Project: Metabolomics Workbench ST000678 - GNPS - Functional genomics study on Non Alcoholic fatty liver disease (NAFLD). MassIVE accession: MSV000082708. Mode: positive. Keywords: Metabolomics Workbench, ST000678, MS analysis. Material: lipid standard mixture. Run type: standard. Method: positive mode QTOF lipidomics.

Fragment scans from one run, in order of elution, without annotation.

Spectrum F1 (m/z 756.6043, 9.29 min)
strong (>30%): 756.6063
medium (5-30%): 696.5848 337.2422
weak (<5%): 397.2944 636.5433

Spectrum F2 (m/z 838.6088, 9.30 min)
strong (>30%): 838.6188 778.5914
medium (5-30%): 761.5004 791.5552 419.2504 773.5423 680.6331

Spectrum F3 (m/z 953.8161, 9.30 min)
strong (>30%): 640.6312 675.6644 279.1571
medium (5-30%): 846.5317 360.3550 205.0849 953.8195
weak (<5%): 953.8051 149.0224

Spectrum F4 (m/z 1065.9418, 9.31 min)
strong (>30%): 391.2934 1065.9559 640.6079 640.6407 675.6637 391.2749
medium (5-30%): 675.6341 279.1579 680.6188 658.6516 1006.4747 675.6954 149.0245

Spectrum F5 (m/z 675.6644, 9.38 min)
strong (>30%): 640.6285
medium (5-30%): 360.3521 675.6658

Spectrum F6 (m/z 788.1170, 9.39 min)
strong (>30%): 788.1163 484.6570
medium (5-30%): 483.6630 485.6632 611.8636 611.9005 612.8799
weak (<5%): 680.6049

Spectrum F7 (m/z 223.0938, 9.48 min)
strong (>30%): 181.9786 149.0239 163.9682 121.9568
medium (5-30%): 139.9668 177.0499 122.9418 97.9599 102.9670 164.9523 223.0902 164.9990
weak (<5%): 140.1134

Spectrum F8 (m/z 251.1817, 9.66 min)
strong (>30%): 149.0220 177.0577
medium (5-30%): 59.0517 233.0716

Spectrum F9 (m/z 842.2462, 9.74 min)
strong (>30%): 842.2434 355.0692 371.1024
medium (5-30%): 281.0507 445.1188 429.0895 356.0688 372.1019 341.0212 223.0622 446.1203 297.0841 357.0669 266.9994
weak (<5%): 373.0969 282.0495 503.1112 430.0885 801.3624 431.0885 283.0468 577.1426 342.0136 298.0800 221.0829 268.0024 519.1400 207.0305

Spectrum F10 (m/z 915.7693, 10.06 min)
strong (>30%): 915.7643 371.1014 355.0702
medium (5-30%): 429.0894 281.0502 445.1189 341.0171 372.1029 356.0704 430.0922
weak (<5%): 223.0611 446.1181 266.9998 297.0835 519.1429 503.1049 342.0214 282.0530 415.0269 207.0276

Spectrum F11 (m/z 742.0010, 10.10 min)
strong (>30%): 742.0068
medium (5-30%): 577.8478 659.9319
weak (<5%): 706.6660

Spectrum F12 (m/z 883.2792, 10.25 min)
strong (>30%): 883.2726
medium (5-30%): 579.8220 578.8156 580.8267 610.8718 611.8771 612.8864
weak (<5%): 581.8336 613.8912 577.8051 609.8698

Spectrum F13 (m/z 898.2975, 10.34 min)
strong (>30%): 898.2935
medium (5-30%): 594.8417 593.8375 595.8505 609.8644 610.8702 596.8546
weak (<5%): 611.8793 612.8829 597.8632 592.8282 613.8879

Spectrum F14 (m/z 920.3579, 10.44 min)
strong (>30%): 920.3488 615.8961 614.8937
medium (5-30%): 613.8909
weak (<5%): 616.9021 612.8873 917.4124

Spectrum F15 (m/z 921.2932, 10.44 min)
strong (>30%): 921.3039
medium (5-30%): 615.8984 616.9014 614.8951
weak (<5%): 613.8905 918.3574 632.8553

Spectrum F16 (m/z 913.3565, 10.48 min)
strong (>30%): 609.8673 608.8604 610.8726 611.8790 612.8848
medium (5-30%): 613.8910 607.8533

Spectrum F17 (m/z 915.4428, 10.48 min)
strong (>30%): 611.8798 610.8728 612.8853
medium (5-30%): 613.8903 609.8663

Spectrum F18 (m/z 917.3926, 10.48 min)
strong (>30%): 612.8839 613.8909
medium (5-30%): 611.8796 614.8951

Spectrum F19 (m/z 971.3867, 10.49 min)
strong (>30%): 971.3877
medium (5-30%): 936.6793 906.6284 846.5421 876.6370 71.0605
weak (<5%): 74.0972

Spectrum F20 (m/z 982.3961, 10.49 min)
strong (>30%): 924.3041 923.3041 922.3174 982.4060
medium (5-30%): 922.2828 922.3558 924.2681 503.1024 88.1146 429.0704 430.1001 933.6149
weak (<5%): 923.3856 281.0549

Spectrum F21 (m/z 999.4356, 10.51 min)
strong (>30%): 917.2504 917.2797 613.8911 613.8634 100.1108 102.1258
medium (5-30%): 102.1316

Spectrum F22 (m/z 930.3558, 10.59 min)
strong (>30%): 930.3562
medium (5-30%): 626.8956 625.8934 627.9016 628.9126 609.8625
weak (<5%): 610.8669 611.8746 612.8777 629.9262 613.9058 611.8463 895.6830 611.9073 624.8792 612.9025 627.9569

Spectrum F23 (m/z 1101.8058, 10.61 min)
strong (>30%): 1101.8070
medium (5-30%): 355.0714 371.1023 430.0844 372.1016 1041.7336 445.1188 281.0483 446.1230 356.0655 373.0997
weak (<5%): 341.0067 503.0984 282.0506 429.0978 357.0527 445.1476 429.0792 519.1490 998.1025 431.0829 924.3087 341.0306 373.0823 223.0803 448.1111 447.1048 429.1057

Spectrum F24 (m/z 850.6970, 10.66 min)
strong (>30%): 815.6568 850.6965 799.6226
medium (5-30%): 577.5161 547.3511 785.6143 833.6589 295.0656 551.4959 833.6898 579.5376
weak (<5%): 787.5861

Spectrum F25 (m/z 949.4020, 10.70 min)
strong (>30%): 949.4015
medium (5-30%): 644.9410 645.9467 612.8818 613.8899
weak (<5%): 643.9370 646.9505

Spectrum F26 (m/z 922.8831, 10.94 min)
strong (>30%): 74.0977 905.6914

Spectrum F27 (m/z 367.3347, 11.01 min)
strong (>30%): 88.1129 367.3358 89.1159

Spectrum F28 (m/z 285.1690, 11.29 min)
strong (>30%): 285.1702
medium (5-30%): 155.0297 165.0017 229.1014 226.9922 88.1101

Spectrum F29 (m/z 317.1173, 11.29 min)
strong (>30%): 317.1179
medium (5-30%): 256.9621
weak (<5%): 276.1755 299.1702 102.0918

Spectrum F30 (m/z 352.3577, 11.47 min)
strong (>30%): 352.3551 74.0978
